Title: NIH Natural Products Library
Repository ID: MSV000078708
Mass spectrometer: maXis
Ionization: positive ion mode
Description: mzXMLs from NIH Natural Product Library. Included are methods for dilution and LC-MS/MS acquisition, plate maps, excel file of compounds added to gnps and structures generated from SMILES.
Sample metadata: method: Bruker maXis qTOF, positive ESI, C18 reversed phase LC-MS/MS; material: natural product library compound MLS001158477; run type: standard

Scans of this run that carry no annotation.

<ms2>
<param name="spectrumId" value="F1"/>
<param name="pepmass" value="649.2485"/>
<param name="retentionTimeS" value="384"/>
<mass>153.0021 169.9514 227.9603 337.0421 339.1610 371.1540 371.1837 372.1522 564.6079 565.0999</mass>
<h>68 77 70 82 66 100 87 64 70 64</h>
</ms2>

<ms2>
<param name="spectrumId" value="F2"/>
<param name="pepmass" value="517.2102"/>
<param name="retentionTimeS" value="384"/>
<mass>162.9445 240.2590 271.0691 277.1353 290.0721 335.1850 372.1498 482.3419 514.2368 515.3952</mass>
<h>83 89 91 78 100 85 69 82 83 72</h>
</ms2>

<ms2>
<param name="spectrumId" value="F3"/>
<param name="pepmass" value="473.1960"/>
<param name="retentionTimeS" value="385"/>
<mass>155.0102 225.1027 242.9846 272.0957 303.1107 306.1703 370.1814 390.2946 469.5377 471.2946</mass>
<h>48 57 61 55 100 67 54 50 63 52</h>
</ms2>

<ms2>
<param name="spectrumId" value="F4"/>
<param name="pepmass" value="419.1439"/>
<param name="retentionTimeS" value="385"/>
<mass>129.9883 207.1988 213.9859 282.1743 300.1751 331.2033 345.9315 368.2196 414.4940</mass>
<h>64 8 61 72 100 38 8 79 39</h>
</ms2>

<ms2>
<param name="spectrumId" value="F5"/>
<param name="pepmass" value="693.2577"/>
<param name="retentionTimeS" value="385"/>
<mass>173.0740 259.2119 311.2899 343.1266 347.1653 371.1603 548.9931 599.1324 629.3875 650.2946</mass>
<h>53 68 100 68 65 95 53 57 52 52</h>
</ms2>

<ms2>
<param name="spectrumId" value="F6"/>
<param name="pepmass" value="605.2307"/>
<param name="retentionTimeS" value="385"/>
<mass>109.9899 117.0527 135.0098 289.1474 339.1558 373.1628 461.9182 527.7651 532.4667 601.6683</mass>
<h>54 73 72 63 60 79 100 58 75 55</h>
</ms2>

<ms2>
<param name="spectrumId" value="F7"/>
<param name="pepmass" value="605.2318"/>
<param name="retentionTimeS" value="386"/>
<mass>183.1371 242.9970 275.3391 289.1812 295.2131 314.9314 350.2090 390.4637 527.7377 545.3385</mass>
<h>83 83 98 81 85 79 83 100 91 75</h>
</ms2>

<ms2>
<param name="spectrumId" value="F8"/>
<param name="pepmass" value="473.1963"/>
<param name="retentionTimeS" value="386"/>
<mass>129.9747 151.9724 260.2511 271.0888 277.0094 304.1052 336.7792 349.1260 388.1631 429.2879</mass>
<h>84 80 71 89 76 100 95 73 82 80</h>
</ms2>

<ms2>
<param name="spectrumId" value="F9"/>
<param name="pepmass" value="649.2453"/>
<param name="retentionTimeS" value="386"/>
<mass>230.9178 256.8748 268.1479 306.8567 315.2317 324.8806 371.1534 378.2473 435.2798 640.2440</mass>
<h>67 54 63 56 73 54 100 57 60 61</h>
</ms2>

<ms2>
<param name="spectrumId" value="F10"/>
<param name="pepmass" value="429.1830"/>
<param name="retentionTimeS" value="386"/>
<mass>221.2109 245.1300 261.1316 311.2876 311.3229 312.2946 332.7989 336.3557 371.1547 373.1435</mass>
<h>26 20 25 100 21 30 16 18 23 16</h>
</ms2>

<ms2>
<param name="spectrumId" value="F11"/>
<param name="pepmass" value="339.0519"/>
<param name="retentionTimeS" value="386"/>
<mass>142.9394 144.9308 164.1101 224.1362 229.0947 256.2755 323.1503</mass>
<h>100 34 31 62 32 31 46</h>
</ms2>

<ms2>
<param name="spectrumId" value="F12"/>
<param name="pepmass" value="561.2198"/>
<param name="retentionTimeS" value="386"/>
<mass>161.0143 275.1575 308.1201 320.9109 352.3988 357.1447 405.8841 496.1692 497.2603 559.3945</mass>
<h>75 94 75 75 92 81 90 77 85 100</h>
</ms2>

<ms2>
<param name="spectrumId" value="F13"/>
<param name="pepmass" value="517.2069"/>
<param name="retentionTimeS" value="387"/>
<mass>140.9618 149.0254 187.0905 250.0246 299.8477 331.2287 339.1538 430.2823 483.2646 515.3923</mass>
<h>58 58 49 58 30 70 100 49 47 41</h>
</ms2>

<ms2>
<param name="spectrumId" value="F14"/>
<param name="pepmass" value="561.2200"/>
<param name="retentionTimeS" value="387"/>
<mass>155.1167 201.1076 293.1853 319.1768 414.0281 436.9797 449.2675 463.4594 520.9426 559.4226</mass>
<h>75 100 98 79 79 90 77 79 90 88</h>
</ms2>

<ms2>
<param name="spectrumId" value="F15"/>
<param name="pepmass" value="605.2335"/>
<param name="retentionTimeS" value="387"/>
<mass>158.9802 227.1347 262.8777 265.9749 338.1100 339.1611 345.2433 403.2499 469.9604 594.5181</mass>
<h>76 83 81 93 87 74 81 100 76 80</h>
</ms2>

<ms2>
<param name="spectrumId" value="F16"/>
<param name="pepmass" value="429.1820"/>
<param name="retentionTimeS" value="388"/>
<mass>122.8791 185.1491 245.1046 246.9500 264.1312 311.2969 312.2316 324.3140 345.3061 408.8445</mass>
<h>52 33 31 33 45 100 31 43 38 44</h>
</ms2>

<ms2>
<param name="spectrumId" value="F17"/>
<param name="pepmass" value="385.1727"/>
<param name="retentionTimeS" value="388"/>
<mass>105.0701 136.1105 153.0173 153.1277 162.0033 179.1246 320.1056 324.3391 341.1911 383.3037</mass>
<h>84 86 100 63 92 82 84 100 82 78</h>
</ms2>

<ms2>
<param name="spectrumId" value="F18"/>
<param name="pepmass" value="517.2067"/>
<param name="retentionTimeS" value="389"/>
<mass>183.0347 226.9578 291.2392 349.1631 412.4259 419.1871 465.2219 479.1692 508.6150 515.6638</mass>
<h>77 91 70 93 100 79 72 81 98 75</h>
</ms2>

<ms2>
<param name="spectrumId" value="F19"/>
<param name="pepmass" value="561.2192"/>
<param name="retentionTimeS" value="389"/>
<mass>115.0757 242.0887 264.1635 281.1754 293.1750 349.1148 408.4261 419.1057 487.2805 515.8582</mass>
<h>72 72 93 79 82 74 100 82 86 93</h>
</ms2>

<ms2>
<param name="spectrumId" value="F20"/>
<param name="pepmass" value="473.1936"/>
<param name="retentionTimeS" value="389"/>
<mass>115.9634 215.9029 265.0506 282.2912 316.1298 331.1018 360.1448 388.1648 389.1715 471.2945</mass>
<h>44 51 56 61 51 51 46 100 47 56</h>
</ms2>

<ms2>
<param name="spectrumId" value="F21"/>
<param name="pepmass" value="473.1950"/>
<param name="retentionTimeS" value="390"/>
<mass>173.1285 231.1115 258.0724 272.0973 273.1079 289.0900 303.1176 309.1237 321.1237 398.9969</mass>
<h>72 64 72 79 79 86 79 64 100 94</h>
</ms2>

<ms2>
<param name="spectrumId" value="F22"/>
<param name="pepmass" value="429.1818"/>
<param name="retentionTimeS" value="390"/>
<mass>138.9816 199.2239 272.3092 287.0834 311.2950 313.3159 343.2162 344.2235 391.2744 426.3405</mass>
<h>43 48 28 34 100 33 35 45 40 42</h>
</ms2>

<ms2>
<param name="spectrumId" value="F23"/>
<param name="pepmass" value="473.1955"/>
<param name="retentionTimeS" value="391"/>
<mass>139.9099 172.1170 201.1275 247.8391 272.0958 329.2034 385.1921 388.1548 410.6738 431.2696</mass>
<h>80 100 74 75 79 64 74 90 67 74</h>
</ms2>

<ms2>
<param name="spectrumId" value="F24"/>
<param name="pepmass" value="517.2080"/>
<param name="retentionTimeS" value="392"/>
<mass>115.0203 143.0180 169.0161 305.1334 371.1548 371.2966 382.1319 385.1765 424.3046 514.5122</mass>
<h>69 71 77 65 87 84 100 65 76 77</h>
</ms2>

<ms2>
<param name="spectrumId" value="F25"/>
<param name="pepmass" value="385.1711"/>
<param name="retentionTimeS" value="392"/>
<mass>109.1005 138.1241 153.0219 173.0766 179.1295 197.1338 200.0957 340.1949 344.1939 348.1562</mass>
<h>84 95 79 79 91 100 51 77 100 77</h>
</ms2>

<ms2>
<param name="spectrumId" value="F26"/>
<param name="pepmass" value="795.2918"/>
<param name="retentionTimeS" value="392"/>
<mass>127.1000 247.3005 330.9752 338.0881 371.1656 387.1203 503.7613 522.8205 549.4269 618.7972</mass>
<h>96 100 83 94 91 72 89 83 75 85</h>
</ms2>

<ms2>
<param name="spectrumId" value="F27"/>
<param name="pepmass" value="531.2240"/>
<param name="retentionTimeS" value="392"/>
<mass>135.0029 358.8167 414.3887 435.8323 448.1504 461.2470 496.3289 498.3306 508.1395 529.3692</mass>
<h>67 90 58 73 73 60 63 100 65 80</h>
</ms2>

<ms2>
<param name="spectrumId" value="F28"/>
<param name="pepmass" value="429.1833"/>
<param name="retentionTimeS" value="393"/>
<mass>109.0464 158.9625 271.2820 306.1074 311.2977 312.3059 314.9595 371.1600 374.9679 389.2728</mass>
<h>39 43 45 34 100 41 32 39 43 32</h>
</ms2>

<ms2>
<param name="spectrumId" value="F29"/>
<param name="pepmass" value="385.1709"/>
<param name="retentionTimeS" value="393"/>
<mass>153.0156 175.0748 184.8888 202.1051 262.8969 277.2147 311.1563 324.3282 348.8730 383.3231</mass>
<h>96 98 100 100 83 91 79 87 98 85</h>
</ms2>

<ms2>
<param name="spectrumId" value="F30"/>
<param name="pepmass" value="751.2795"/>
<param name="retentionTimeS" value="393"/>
<mass>135.0028 226.9457 301.2138 315.1432 318.0896 381.9099 409.1302 467.1900 679.7219 738.5876</mass>
<h>100 72 74 66 62 94 63 65 72 72</h>
</ms2>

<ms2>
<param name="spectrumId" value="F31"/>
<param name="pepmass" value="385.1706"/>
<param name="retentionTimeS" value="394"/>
<mass>117.0742 135.0492 153.0170 159.9201 174.8512 233.0701 264.1668 342.6595 369.1253 382.0968</mass>
<h>88 92 75 100 65 75 67 79 67 73</h>
</ms2>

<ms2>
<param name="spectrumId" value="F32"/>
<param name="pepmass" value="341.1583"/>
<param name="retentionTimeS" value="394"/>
<mass>144.8853 163.0741 232.2292 308.2354 334.0709</mass>
<h>77 100 12 12 70</h>
</ms2>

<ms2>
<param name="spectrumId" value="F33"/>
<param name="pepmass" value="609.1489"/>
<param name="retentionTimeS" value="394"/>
<mass>200.0957 258.1363 258.9524 268.9401 281.9403 310.8300 399.1201 454.9552 467.4011 607.3643</mass>
<h>100 64 87 59 77 72 79 77 69 90</h>
</ms2>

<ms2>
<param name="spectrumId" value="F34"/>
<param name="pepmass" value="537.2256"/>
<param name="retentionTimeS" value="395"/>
<mass>150.9779 166.0613 196.0844 255.1997 267.0797 318.9316 343.2234 358.1609 422.7113 482.8098</mass>
<h>76 100 76 85 70 72 80 70 83 76</h>
</ms2>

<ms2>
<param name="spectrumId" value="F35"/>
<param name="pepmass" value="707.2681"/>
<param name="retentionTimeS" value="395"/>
<mass>128.9556 278.2364 323.1181 385.1647 525.2899 577.5208 609.7701 628.6588 630.3765 705.5232</mass>
<h>76 78 100 88 78 78 78 84 84 78</h>
</ms2>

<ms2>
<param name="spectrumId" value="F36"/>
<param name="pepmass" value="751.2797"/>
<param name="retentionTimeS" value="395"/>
<mass>213.0001 232.0897 371.1604 385.1725 387.2103 461.3196 500.6703 614.6355 630.5264 749.5381</mass>
<h>82 77 82 77 75 87 87 86 100 79</h>
</ms2>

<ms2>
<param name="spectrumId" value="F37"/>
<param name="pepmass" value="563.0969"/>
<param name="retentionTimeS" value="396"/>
<mass>101.0339 183.1119 184.1196 241.0402 265.1881 283.0563 284.0677 299.0907 300.0923 561.3943</mass>
<h>22 99 13 7 28 8 19 100 34 15</h>
</ms2>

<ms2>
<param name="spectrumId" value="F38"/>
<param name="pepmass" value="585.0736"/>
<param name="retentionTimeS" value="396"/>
<mass>158.9626 162.1097 167.9414 258.1812 297.2382 298.2381 309.2216 460.1661 461.1778 478.1810</mass>
<h>41 38 35 43 100 60 42 53 50 39</h>
</ms2>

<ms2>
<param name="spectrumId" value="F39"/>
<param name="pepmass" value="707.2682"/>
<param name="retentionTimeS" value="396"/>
<mass>109.0257 311.2267 364.9996 421.3212 462.4660 488.8901 504.7758 509.2258 665.3430 705.4334</mass>
<h>64 100 61 61 61 61 66 66 61 64</h>
</ms2>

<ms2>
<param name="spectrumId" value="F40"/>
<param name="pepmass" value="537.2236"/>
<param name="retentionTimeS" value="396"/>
<mass>162.9394 169.0575 195.1186 216.0990 249.1537 266.8720 330.1646 371.1664 376.2411 534.3532</mass>
<h>66 77 86 66 66 63 65 100 73 81</h>
</ms2>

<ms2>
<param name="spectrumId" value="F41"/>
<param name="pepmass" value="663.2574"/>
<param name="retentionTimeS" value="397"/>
<mass>127.0484 160.1341 163.8221 203.0201 258.9011 403.7977 410.8108 481.2628 521.6287 556.2402</mass>
<h>78 77 78 69 69 78 100 89 69 70</h>
</ms2>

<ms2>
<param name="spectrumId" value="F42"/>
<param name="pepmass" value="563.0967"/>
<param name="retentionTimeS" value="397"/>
<mass>101.0555 183.1110 183.1505 220.9386 226.9188 299.0882 300.0895 387.1828 480.1762 561.3936</mass>
<h>32 49 31 37 32 100 35 40 34 61</h>
</ms2>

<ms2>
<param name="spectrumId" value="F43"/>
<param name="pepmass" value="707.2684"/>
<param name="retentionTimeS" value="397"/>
<mass>249.1033 250.1833 330.9461 375.8048 378.9043 383.1557 417.2132 548.1866 577.3772 701.9697</mass>
<h>75 100 64 69 76 80 64 80 66 85</h>
</ms2>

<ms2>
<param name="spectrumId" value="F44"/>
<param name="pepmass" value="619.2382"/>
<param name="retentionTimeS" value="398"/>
<mass>220.9386 240.9505 351.2937 385.1607 437.2585 442.0493 539.1005 572.0334 595.7271 605.1688</mass>
<h>84 100 75 70 100 79 93 91 93 75</h>
</ms2>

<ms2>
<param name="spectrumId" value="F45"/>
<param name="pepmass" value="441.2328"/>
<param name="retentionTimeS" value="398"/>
<mass>107.0892 128.0621 134.1048 146.1073 147.1194 184.8892 213.1636 226.1605 229.1926 239.1189</mass>
<h>62 57 55 100 53 57 66 47 57 61</h>
</ms2>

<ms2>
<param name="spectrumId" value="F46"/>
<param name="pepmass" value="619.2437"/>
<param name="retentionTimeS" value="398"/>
<mass>250.8937 262.1809 301.1412 344.2342 365.1170 422.8541 437.2354 564.2435 588.3561 617.4605</mass>
<h>71 74 65 66 100 68 93 69 65 94</h>
</ms2>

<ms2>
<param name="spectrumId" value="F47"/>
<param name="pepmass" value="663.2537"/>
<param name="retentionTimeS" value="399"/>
<mass>226.9559 293.0829 297.9068 320.8714 325.2751 337.8170 384.1378 442.4884 644.3492 661.5640</mass>
<h>100 49 74 43 54 54 53 60 46 61</h>
</ms2>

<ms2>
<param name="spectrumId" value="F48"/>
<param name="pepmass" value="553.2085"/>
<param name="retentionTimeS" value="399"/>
<mass>133.0833 167.1092 180.9457 210.9165 237.1500 240.9287 312.9035 313.1804 426.2085 551.3641</mass>
<h>51 38 38 41 42 53 41 100 41 43</h>
</ms2>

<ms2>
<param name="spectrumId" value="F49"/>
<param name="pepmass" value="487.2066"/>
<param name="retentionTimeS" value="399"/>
<mass>129.9904 206.8836 236.8743 277.2112 285.1708 297.9240 399.2072 401.1782 437.1832 439.1204</mass>
<h>67 67 42 69 60 100 60 67 75 79</h>
</ms2>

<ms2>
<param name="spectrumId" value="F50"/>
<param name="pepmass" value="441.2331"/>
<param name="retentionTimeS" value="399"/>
<mass>95.0899 109.1066 133.1021 201.1667 217.1533 246.0779 248.2275 253.1781 348.0518 385.1565</mass>
<h>51 71 100 45 46 57 48 57 49 47</h>
</ms2>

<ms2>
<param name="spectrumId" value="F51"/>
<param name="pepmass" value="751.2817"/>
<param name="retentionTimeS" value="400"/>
<mass>129.9837 255.9281 328.9215 357.0053 435.2671 465.1574 490.8941 494.2644 726.1672 748.4102</mass>
<h>100 66 74 64 66 66 69 86 95 79</h>
</ms2>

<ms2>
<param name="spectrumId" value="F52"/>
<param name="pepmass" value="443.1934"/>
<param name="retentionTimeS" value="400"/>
<mass>156.9489 173.1289 184.8946 201.2233 229.1819 255.9632 276.9960 311.2932 356.2799 423.3619</mass>
<h>72 59 52 100 57 61 52 66 61 72</h>
</ms2>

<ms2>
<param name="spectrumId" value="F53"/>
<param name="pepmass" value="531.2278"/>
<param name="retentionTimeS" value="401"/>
<mass>105.0007 147.0807 184.8919 236.0266 243.0589 310.1811 318.8497 336.8959 349.1816 480.7083</mass>
<h>82 73 78 80 85 75 65 73 71 100</h>
</ms2>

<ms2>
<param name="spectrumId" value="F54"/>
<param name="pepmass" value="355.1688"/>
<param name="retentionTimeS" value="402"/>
<mass>168.2163 172.1171 234.2203 343.0443 353.3562</mass>
<h>13 82 100 92 95</h>
</ms2>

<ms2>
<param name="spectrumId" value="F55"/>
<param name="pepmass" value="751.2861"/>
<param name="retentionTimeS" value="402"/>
<mass>254.8757 302.2168 371.1703 395.1779 439.8806 455.7625 519.8534 537.3925 718.7164 749.5387</mass>
<h>69 96 79 75 85 75 75 69 100 83</h>
</ms2>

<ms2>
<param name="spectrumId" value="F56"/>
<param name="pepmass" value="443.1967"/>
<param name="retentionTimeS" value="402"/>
<mass>112.9571 128.9536 149.0523 215.9382 252.0651 311.2866 326.2671 437.9287</mass>
<h>9 100 64 85 51 84 85 82</h>
</ms2>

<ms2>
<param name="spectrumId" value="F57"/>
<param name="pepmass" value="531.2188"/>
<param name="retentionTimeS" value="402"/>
<mass>105.0053 140.1478 158.9627 216.8545 228.9442 298.2473 306.1495 337.0460 405.2430 434.9727</mass>
<h>100 59 58 54 64 62 65 54 54 62</h>
</ms2>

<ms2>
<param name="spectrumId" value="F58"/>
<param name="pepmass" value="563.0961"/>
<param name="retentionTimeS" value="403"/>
<mass>101.0351 104.9396 148.0557 183.1133 265.1880 267.0732 284.0650 299.0906 300.0942 438.1845</mass>
<h>17 10 10 100 35 11 11 84 25 11</h>
</ms2>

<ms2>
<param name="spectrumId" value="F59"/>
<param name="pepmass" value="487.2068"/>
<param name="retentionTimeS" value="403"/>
<mass>144.9261 145.0987 184.8920 195.9285 330.3925 349.1857 367.1283 384.8719 440.8493 474.7837</mass>
<h>61 64 85 72 69 100 64 74 57 61</h>
</ms2>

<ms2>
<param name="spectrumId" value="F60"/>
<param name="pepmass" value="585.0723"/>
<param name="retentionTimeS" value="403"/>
<mass>101.0355 142.9466 171.0950 207.1014 282.3449 321.0760 379.0697 412.0342 460.1701 461.1723</mass>
<h>18 22 19 17 17 25 30 17 100 39</h>
</ms2>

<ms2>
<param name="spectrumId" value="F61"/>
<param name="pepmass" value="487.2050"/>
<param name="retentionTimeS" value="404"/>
<mass>153.1574 206.9439 252.1534 268.2650 269.0969 305.1335 325.8680 373.9784 405.0386 469.8528</mass>
<h>90 78 79 95 79 79 83 81 100 81</h>
</ms2>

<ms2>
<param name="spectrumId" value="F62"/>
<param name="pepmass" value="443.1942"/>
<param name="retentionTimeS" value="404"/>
<mass>134.9983 142.0154 151.9455 216.9835 252.8809 272.0958 322.2994 326.2993 339.3189 441.2339</mass>
<h>68 87 94 70 64 79 68 100 72 60</h>
</ms2>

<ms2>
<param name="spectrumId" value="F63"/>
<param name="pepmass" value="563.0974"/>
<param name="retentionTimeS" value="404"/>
<mass>101.0422 173.0793 183.1136 245.1332 265.1917 266.1929 268.0792 299.0915 300.0943 561.3875</mass>
<h>20 21 100 21 37 28 22 99 31 25</h>
</ms2>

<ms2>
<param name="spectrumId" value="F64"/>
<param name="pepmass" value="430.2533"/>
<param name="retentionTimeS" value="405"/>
<mass>107.9291 159.1133 192.9092 206.0059 273.2066 311.2954 312.2898 365.6616 366.1374 368.2044</mass>
<h>47 40 36 36 37 100 39 33 35 38</h>
</ms2>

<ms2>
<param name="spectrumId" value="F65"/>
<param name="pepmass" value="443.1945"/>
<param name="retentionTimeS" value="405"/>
<mass>121.1096 128.9512 141.1345 248.9653 249.7762 261.1302 263.2039 268.7967 285.1679 324.3143</mass>
<h>100 77 64 69 86 69 67 61 61 78</h>
</ms2>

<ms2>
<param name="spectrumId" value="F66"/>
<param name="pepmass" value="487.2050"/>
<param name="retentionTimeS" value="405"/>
<mass>167.0220 174.1204 175.9557 213.0147 295.1791 305.1614 388.2451 419.1876 432.4693 485.3455</mass>
<h>98 100 98 83 81 83 92 81 90 67</h>
</ms2>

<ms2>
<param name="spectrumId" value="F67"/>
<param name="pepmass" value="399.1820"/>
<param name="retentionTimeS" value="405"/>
<mass>168.0576 190.8993 228.1228 277.0063 296.3531 311.2936 312.3022 327.8255 357.0960 397.2617</mass>
<h>52 64 47 60 96 55 100 59 84 31</h>
</ms2>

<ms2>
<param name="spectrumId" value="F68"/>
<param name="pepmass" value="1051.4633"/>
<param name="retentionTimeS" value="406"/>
<mass>194.9463 283.2621 371.1664 393.4507 478.9954 507.1353 537.3884 538.4009 622.3971 706.1846</mass>
<h>33 33 29 29 30 31 100 37 29 31</h>
</ms2>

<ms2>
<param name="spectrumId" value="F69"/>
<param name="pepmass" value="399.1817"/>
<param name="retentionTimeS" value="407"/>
<mass>112.0556 151.0367 169.9748 182.1554 193.8723 283.2589 284.2644 286.2510 343.1388 362.0284</mass>
<h>94 80 68 72 68 76 70 86 86 100</h>
</ms2>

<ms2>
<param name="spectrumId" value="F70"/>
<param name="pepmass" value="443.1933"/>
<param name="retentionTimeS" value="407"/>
<mass>129.9861 133.9851 202.1421 262.9778 268.7868 312.2986 365.1403 385.2000 437.1921 441.2757</mass>
<h>85 62 65 44 42 87 100 73 83 60</h>
</ms2>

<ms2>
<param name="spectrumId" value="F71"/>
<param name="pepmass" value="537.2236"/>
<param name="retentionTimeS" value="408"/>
<mass>111.0801 158.9701 189.1624 207.0756 215.0878 229.1459 258.9588 315.2030 386.1965 535.3777</mass>
<h>84 80 96 92 100 82 78 98 76 76</h>
</ms2>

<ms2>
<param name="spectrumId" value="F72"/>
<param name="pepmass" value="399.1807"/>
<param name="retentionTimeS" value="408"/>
<mass>107.9704 149.0546 217.1066 255.1392 261.1316 311.2828 311.9328 313.2066 380.3015 397.1543</mass>
<h>89 89 89 76 76 91 91 76 83 100</h>
</ms2>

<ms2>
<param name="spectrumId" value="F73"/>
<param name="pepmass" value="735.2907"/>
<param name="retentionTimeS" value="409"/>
<mass>279.1434 385.1841 388.8490 437.3334 507.8433 540.9135 552.8189 618.4258 619.4359 732.4714</mass>
<h>76 69 70 100 79 66 85 66 72 64</h>
</ms2>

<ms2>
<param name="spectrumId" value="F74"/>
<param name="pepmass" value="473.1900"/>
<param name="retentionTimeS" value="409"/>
<mass>119.0833 157.0787 193.1248 238.1290 303.1133 388.1468 389.1670 406.1086 415.2845 471.3292</mass>
<h>47 36 39 31 100 30 31 31 33 33</h>
</ms2>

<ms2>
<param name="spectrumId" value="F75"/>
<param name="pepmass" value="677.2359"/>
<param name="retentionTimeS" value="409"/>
<mass>140.0677 189.0584 281.1288 382.8636 385.1842 455.8598 583.9524 617.4165 630.8663 637.1404</mass>
<h>77 100 73 77 85 81 92 96 88 77</h>
</ms2>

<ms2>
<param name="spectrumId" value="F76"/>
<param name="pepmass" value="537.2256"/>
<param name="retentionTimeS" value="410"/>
<mass>169.0652 183.0132 225.0489 230.1533 255.2346 303.2797 311.2793 322.0599 454.1871 474.3890</mass>
<h>73 100 83 98 75 79 83 88 98 87</h>
</ms2>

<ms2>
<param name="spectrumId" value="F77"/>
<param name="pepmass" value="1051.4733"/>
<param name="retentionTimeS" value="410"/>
<mass>204.8534 355.1314 359.9032 405.3870 508.8530 537.3907 538.3973 539.4021 751.6756 776.8859</mass>
<h>24 14 16 18 17 100 64 25 16 18</h>
</ms2>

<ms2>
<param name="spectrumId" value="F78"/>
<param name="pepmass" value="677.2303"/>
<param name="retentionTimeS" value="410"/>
<mass>184.8844 265.9651 267.1577 268.8520 285.0299 320.8716 332.0985 374.1938 426.0158 562.5669</mass>
<h>81 83 83 85 71 77 79 71 100 73</h>
</ms2>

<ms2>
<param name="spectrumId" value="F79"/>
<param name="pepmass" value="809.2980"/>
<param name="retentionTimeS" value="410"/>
<mass>215.1725 226.9619 262.8777 320.1835 371.1531 385.1802 424.2184 519.0319 567.7147 636.6633</mass>
<h>78 82 76 80 86 78 76 92 100 82</h>
</ms2>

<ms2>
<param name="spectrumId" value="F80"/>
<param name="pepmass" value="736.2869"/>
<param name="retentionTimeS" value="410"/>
<mass>270.8529 272.9796 327.9334 357.1973 376.7893 409.1747 499.3351 538.4492 669.4407 679.4888</mass>
<h>58 77 69 77 61 62 69 100 67 58</h>
</ms2>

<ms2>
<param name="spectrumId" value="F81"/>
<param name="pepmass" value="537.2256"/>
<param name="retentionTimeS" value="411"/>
<mass>122.0598 133.9804 172.1117 270.8495 327.9838 371.8489 372.1752 419.0812 490.7928 535.2487</mass>
<h>74 80 74 65 100 69 93 83 65 96</h>
</ms2>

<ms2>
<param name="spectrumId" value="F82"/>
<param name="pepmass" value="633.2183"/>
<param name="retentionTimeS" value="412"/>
<mass>107.9642 158.9676 226.9418 236.1704 244.8931 246.0687 307.2089 315.1680 443.1462 553.7036</mass>
<h>39 100 37 44 35 41 47 34 33 42</h>
</ms2>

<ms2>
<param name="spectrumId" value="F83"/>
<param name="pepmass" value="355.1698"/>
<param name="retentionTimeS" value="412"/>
<mass>99.0566 143.1178 151.0536 169.1608 230.1198 285.1809 303.8272 315.1112</mass>
<h>41 51 61 44 53 100 26 6</h>
</ms2>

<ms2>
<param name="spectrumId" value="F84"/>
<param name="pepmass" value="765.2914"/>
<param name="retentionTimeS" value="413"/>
<mass>285.8737 330.8372 386.9123 465.7798 485.9280 537.3850 538.3886 563.2841 710.1398 763.0510</mass>
<h>59 75 59 61 61 71 100 73 71 78</h>
</ms2>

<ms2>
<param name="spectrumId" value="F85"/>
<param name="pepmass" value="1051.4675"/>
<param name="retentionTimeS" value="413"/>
<mass>218.9195 389.8461 424.4189 429.2504 430.9964 537.3876 538.3961 539.2155 539.3892 860.6476</mass>
<h>14 15 15 14 14 100 61 16 17 17</h>
</ms2>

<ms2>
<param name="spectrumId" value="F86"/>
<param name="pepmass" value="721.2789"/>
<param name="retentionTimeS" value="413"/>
<mass>166.1201 190.0392 320.8749 322.8817 353.1049 402.6663 421.8601 435.2752 595.1292 717.4245</mass>
<h>98 76 88 73 88 80 90 80 100 71</h>
</ms2>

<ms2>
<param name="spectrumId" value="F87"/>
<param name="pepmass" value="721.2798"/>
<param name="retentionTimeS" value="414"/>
<mass>95.1229 185.8972 243.9502 245.0052 301.1447 310.9070 326.0474 375.2454 570.4681 685.1811</mass>
<h>90 98 77 77 85 98 92 100 83 85</h>
</ms2>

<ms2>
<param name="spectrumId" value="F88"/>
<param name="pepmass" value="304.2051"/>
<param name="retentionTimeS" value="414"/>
<mass>109.9648 174.0361 212.2314 256.2657</mass>
<h>46 36 100 38</h>
</ms2>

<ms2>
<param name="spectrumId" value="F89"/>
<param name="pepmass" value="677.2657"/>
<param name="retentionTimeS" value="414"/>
<mass>156.0750 178.0078 184.8837 400.9271 452.8178 538.3934 539.3914 571.2385 597.6569 658.3073</mass>
<h>81 94 79 85 81 87 90 85 100 81</h>
</ms2>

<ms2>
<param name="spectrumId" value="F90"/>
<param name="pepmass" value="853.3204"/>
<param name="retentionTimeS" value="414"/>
<mass>270.9838 341.2130 421.9094 430.9263 431.9308 537.3960 563.4213 573.9626 702.0854 807.9785</mass>
<h>66 97 75 95 66 100 71 66 71 75</h>
</ms2>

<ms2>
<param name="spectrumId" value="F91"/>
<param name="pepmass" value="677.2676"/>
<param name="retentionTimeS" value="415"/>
<mass>135.0052 203.0116 291.1442 317.2774 320.8966 361.2751 383.6507 426.2829 474.2590 537.3737</mass>
<h>85 81 89 79 79 83 96 79 100 89</h>
</ms2>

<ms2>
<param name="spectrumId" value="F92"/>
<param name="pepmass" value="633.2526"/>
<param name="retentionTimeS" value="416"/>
<mass>184.8866 197.1673 201.9609 240.8888 340.7722 390.7312 396.1634 403.1421 437.2289 515.5013</mass>
<h>61 100 71 74 62 67 76 67 64 65</h>
</ms2>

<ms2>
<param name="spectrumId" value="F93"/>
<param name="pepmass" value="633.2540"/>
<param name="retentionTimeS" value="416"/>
<mass>129.9838 238.1843 282.2212 310.3321 318.8606 344.8663 376.3839 422.2859 553.1374 591.3779</mass>
<h>77 90 87 85 87 85 79 81 73 100</h>
</ms2>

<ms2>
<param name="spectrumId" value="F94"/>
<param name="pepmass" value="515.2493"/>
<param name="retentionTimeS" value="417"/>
<mass>115.0291 133.0307 143.0166 144.0123 195.8031 254.8946 258.9492 269.8582 341.1471 362.2519</mass>
<h>53 49 100 55 60 45 56 49 54 62</h>
</ms2>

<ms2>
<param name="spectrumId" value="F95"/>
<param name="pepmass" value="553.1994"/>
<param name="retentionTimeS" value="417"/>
<mass>190.9240 305.0987 313.1767 314.1725 371.1970 400.8238 413.2147 469.2490 550.6232 551.4045</mass>
<h>100 67 83 58 56 98 52 67 67 85</h>
</ms2>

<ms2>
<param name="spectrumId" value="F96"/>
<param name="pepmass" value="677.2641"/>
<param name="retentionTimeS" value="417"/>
<mass>268.8293 318.9673 321.8636 325.1427 337.2543 358.1330 386.1693 478.7035 675.4173 675.4691</mass>
<h>60 65 70 68 70 62 60 62 92 100</h>
</ms2>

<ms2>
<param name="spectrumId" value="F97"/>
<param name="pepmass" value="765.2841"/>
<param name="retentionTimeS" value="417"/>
<mass>270.9807 305.9058 323.2863 524.7610 537.3890 538.3871 546.7525 621.6424 720.5314 730.8361</mass>
<h>70 74 72 77 75 86 84 100 75 77</h>
</ms2>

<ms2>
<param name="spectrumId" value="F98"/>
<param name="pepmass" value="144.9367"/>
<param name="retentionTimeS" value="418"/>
<mass>103.9571 121.9645 131.0638 131.9563</mass>
<h>56 80 56 100</h>
</ms2>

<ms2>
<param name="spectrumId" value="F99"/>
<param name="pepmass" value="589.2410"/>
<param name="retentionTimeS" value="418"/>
<mass>133.0812 184.8899 252.8767 344.2272 374.1593 394.2089 495.6950 547.7023 578.7986 586.9865</mass>
<h>53 60 75 46 52 100 46 65 47 54</h>
</ms2>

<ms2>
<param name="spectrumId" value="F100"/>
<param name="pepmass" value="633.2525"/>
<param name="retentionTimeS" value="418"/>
<mass>107.9746 162.0920 184.8866 231.0691 260.2640 284.8217 321.8351 343.2198 377.1875 545.3340</mass>
<h>100 83 72 87 89 70 79 70 74 77</h>
</ms2>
